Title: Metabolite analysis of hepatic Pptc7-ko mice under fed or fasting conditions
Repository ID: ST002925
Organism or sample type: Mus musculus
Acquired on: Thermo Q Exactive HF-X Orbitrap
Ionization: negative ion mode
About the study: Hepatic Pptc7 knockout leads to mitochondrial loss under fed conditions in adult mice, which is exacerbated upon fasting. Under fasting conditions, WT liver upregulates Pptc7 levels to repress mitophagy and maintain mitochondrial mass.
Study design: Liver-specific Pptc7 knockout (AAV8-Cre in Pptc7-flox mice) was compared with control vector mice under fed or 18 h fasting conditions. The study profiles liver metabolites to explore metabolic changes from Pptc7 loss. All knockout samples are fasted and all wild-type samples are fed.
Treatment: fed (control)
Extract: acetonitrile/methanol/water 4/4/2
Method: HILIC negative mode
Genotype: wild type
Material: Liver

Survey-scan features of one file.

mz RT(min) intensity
223.020 0.03 3.4e6
136.990 0.03 1.5e6
134.046 0.03 1.3e6
128.035 0.03 6.9e5
156.001 0.04 3.5e6
116.025 0.05 1.4e6
114.935 0.06 2.5e6
91.029 0.06 9.5e5
116.972 0.06 8.6e5
160.911 0.06 6.8e5
84.950 0.07 3.5e6
124.001 0.07 3.1e6
142.020 0.07 3.0e6
119.946 0.16 1.2e6
171.027 0.16 6.6e5
156.990 0.17 3.2e6
156.998 0.17 2.3e6
91.029 0.17 1.1e6
140.986 0.17 6.6e5
235.953 0.19 4.3e6
85.003 0.19 2.4e6
248.973 0.19 2.0e6
162.939 0.20 1.4e6
93.009 0.20 1.2e6
91.029 0.22 9.9e5
94.980 0.23 4.5e6
315.927 0.27 1.8e6
231.943 0.27 7.9e5
158.938 0.30 1.6e6
375.894 0.31 1.4e6
174.001 0.31 6.5e5
336.910 0.32 1.9e6
374.840 0.32 7.3e5
93.009 0.34 1.2e6
157.005 0.34 8.7e5
521.266 0.35 5.7e6
401.172 0.35 3.1e6
384.182 0.35 1.5e6
116.025 0.35 1.4e6
137.986 0.35 1.1e6
